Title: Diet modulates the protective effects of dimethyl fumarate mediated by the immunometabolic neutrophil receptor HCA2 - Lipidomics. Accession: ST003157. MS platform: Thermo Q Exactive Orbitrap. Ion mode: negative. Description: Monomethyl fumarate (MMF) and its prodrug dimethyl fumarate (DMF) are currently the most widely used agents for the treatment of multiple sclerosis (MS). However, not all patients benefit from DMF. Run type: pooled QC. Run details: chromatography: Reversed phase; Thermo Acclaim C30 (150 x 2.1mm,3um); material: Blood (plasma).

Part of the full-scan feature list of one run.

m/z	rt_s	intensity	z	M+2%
1036.5008	418	7.9e4	1	-
1472.8274	418	4.4e4	1	-
860.8502	418	3.1e4	-	-
832.5386	420	3.1e5	1	14
900.5264	420	1.3e5	1	-
968.5133	420	9.9e4	1	-
1351.7493	420	6.3e4	1	-
1104.4880	420	5.0e4	-	-
1172.4744	420	4.9e4	-	-
806.8771	420	3.2e4	-	-
1254.7660	421	3.8e5	1	32
1227.7463	421	2.6e5	1	71
1237.7762	421	1.4e5	1	34
961.6042	421	8.5e4	1	-
1305.7624	421	8.5e4	1	-
1355.6724	421	8.4e4	1	-
1642.7302	421	7.4e4	1	-
994.4474	421	6.9e4	1	-
937.5815	421	6.9e4	1	-
983.5862	421	6.3e4	-	-
925.5065	421	6.1e4	1	-
625.4140	421	5.8e4	-	-
806.4966	421	4.8e4	-	-
652.4562	421	4.7e4	-	-
1238.4981	421	3.4e4	-	-
877.8609	421	3.4e4	-	-
1453.7815	421	3.3e4	-	-
1076.4583	421	3.1e4	-	-
662.4763	423	3.4e5	1	10
857.5180	423	2.4e5	1	17
1574.7392	423	2.0e5	1	47
790.4851	423	1.4e5	1	-
858.4747	423	1.1e5	1	-
926.4605	423	9.9e4	1	-
1102.5233	423	6.8e4	1	-
1062.4338	423	6.4e4	1	-
1170.5129	423	6.0e4	1	-
1198.4090	423	5.3e4	-	-
768.4811	423	5.2e4	1	-
1353.6724	423	4.6e4	-	-
1710.7103	423	3.8e4	1	-
993.4914	423	3.6e4	-	-
1306.4837	423	3.6e4	-	-
1144.4463	423	3.2e4	-	-
749.5455	425	1.5e5	1	-
966.5481	425	1.5e5	1	-
1052.5081	425	8.3e4	1	36
1034.5349	425	7.7e4	1	-
689.5237	425	6.9e4	-	-
1120.4954	425	6.3e4	1	39
817.5392	425	4.1e4	-	-
1266.3937	425	3.1e4	-	-
916.5337	427	1.5e5	1	-
984.5199	427	1.3e5	1	-
1425.4216	427	5.9e4	-	-
1007.4707	427	5.6e4	-	-
1354.7790	427	5.2e4	1	-
1130.4215	427	5.0e4	1	-
842.5557	427	4.6e4	1	-
966.4992	427	4.2e4	-	-
963.5289	427	3.9e4	-	-
316.9473	427	3.9e4	-	-
1207.7633	427	3.8e4	1	-
1034.4860	427	3.6e4	-	-
949.5127	429	3.4e5	1	14
1017.5002	429	2.6e5	1	-
1085.4873	429	2.0e5	1	18
918.5473	429	1.6e5	1	17
1153.4748	429	1.4e5	1	-
1289.4478	429	1.0e5	1	-
939.4847	429	6.4e4	1	-
1143.4448	429	4.8e4	-	-
1099.5026	429	4.6e4	-	-
1235.4787	429	4.5e4	-	-
762.5394	429	4.5e4	-	-
871.4962	429	4.2e4	1	-
1031.5160	429	4.2e4	-	-
1075.4591	429	3.7e4	-	-
735.5218	429	3.7e4	-	-
898.5178	429	3.6e4	-	-
1170.4585	429	3.2e4	-	-
1167.7009	431	1.9e5	1	29
688.4925	431	1.7e5	1	13
1221.4608	431	1.1e5	1	20
1357.4366	431	6.4e4	-	-
884.4894	431	6.1e4	-	-
952.4763	431	6.0e4	1	-
1188.4834	431	5.8e4	-	-
1211.4332	431	3.5e4	-	-
803.5092	431	3.4e4	-	-
1493.4125	431	3.2e4	-	-
794.4983	432	1.8e5	1	13
1474.8279	432	1.6e5	1	35
844.5138	432	1.3e5	1	-
816.5016	432	8.6e4	1	-
1020.4624	432	4.8e4	1	-
1235.6856	432	4.8e4	1	-
645.5103	432	4.3e4	1	-
1088.4508	432	4.0e4	1	-
1303.6759	432	3.5e4	1	-
1151.7065	434	1.0e5	1	-
1127.7060	434	4.3e4	1	-
1542.8125	434	4.3e4	-	-
1138.4682	435	8.5e4	1	-
1287.7434	435	4.5e4	1	-
738.5087	437	1.7e5	1	-
934.5044	437	1.3e5	1	-
1002.4921	437	1.1e5	1	14
1070.4792	437	1.1e5	1	-
670.5270	437	1.1e5	1	-
716.5335	437	9.4e4	1	-
1206.4558	437	6.4e4	-	-
1081.7011	437	4.6e4	1	-
1274.4429	437	4.2e4	1	-
706.5041	437	3.6e4	-	-
744.4830	437	3.1e4	-	-
866.5170	438	1.7e5	1	15
1396.7943	438	6.7e4	1	32
630.4777	438	4.3e4	1	-
1342.4339	438	3.3e4	1	-
818.5559	441	1.1e5	1	19
760.4925	441	4.5e4	1	-
1136.4818	442	4.4e4	1	-
652.4560	444	2.3e5	1	10
608.2650	444	1.8e5	-	-
598.2363	444	1.5e5	1	-
1000.5071	444	5.8e4	1	-
951.2349	444	4.2e4	1	83
481.4258	444	4.0e4	-	-
1272.4554	444	3.7e4	1	-
932.5197	444	3.6e4	1	-
1038.4543	444	3.5e4	-	-
1369.4479	444	3.3e4	-	-
1010.5357	446	3.6e5	1	21
764.5247	446	3.1e5	1	15
1078.5227	446	2.5e5	1	26
1146.5104	446	1.9e5	1	25
592.4345	446	1.8e5	1	-
1096.4941	446	1.6e5	1	-
1214.4978	446	1.5e5	1	24
815.5446	446	1.1e5	1	-
770.4980	446	6.0e4	-	-
417.3368	446	5.1e4	-	-
1068.4937	446	4.7e4	1	-
864.5327	446	4.3e4	1	-
1486.4446	446	3.9e4	1	-
720.4439	446	3.7e4	-	-
1422.8097	446	3.6e4	1	-
1436.4313	446	3.6e4	1	-
1156.4516	446	3.5e4	-	-
888.5760	446	3.5e4	-	-
1228.5132	446	3.4e4	-	-
778.5146	446	3.2e4	1	-
1296.4988	446	3.1e4	-	-
892.5321	447	3.6e5	1	-
960.5189	447	2.7e5	1	19
1028.5069	447	2.2e5	1	17
1218.7445	447	1.6e5	1	30
1164.4817	447	1.5e5	1	23
1282.4846	447	1.0e5	1	20
1350.4719	447	8.4e4	1	-
1300.4557	447	7.9e4	1	-
463.3424	447	5.1e4	-	-
1104.4369	447	4.3e4	-	-
1204.4687	447	4.2e4	1	-
870.5857	447	4.2e4	-	-
1095.5125	447	4.1e4	-	-
1504.4195	447	3.8e4	-	-
891.5512	447	3.6e4	-	-
479.3736	447	3.5e4	-	-
1740.0623	447	3.4e4	1	-
711.5447	447	3.4e4	-	-
1554.4303	447	3.4e4	-	-
795.5177	447	3.3e4	-	-
1332.4431	447	3.1e4	-	-
910.5041	449	3.4e5	1	16
978.4910	449	3.0e5	1	16
820.5136	449	2.5e5	1	-
1182.4537	449	1.4e5	1	20
901.5441	449	1.1e5	1	16
1232.4689	449	1.0e5	1	-
771.5659	449	9.3e4	1	-
831.5035	449	6.7e4	1	-
968.4622	449	6.4e4	1	-
1368.4457	449	5.6e4	-	-
721.5501	449	5.5e4	1	-
1086.4733	449	5.0e4	-	-
1036.4495	449	4.8e4	1	-
1418.4603	449	4.6e4	1	-
900.4744	449	4.1e4	-	-
1222.4465	449	3.9e4	-	-
1264.4582	449	3.8e4	1	-
1209.4989	449	3.7e4	-	-
1522.3938	449	3.5e4	-	-
1605.0944	449	3.1e4	-	-
1046.4782	451	2.5e5	1	17
1114.4649	451	2.0e5	1	20
1250.4390	451	1.0e5	1	19
1318.4286	451	7.8e4	1	-
950.5117	451	7.5e4	-	-
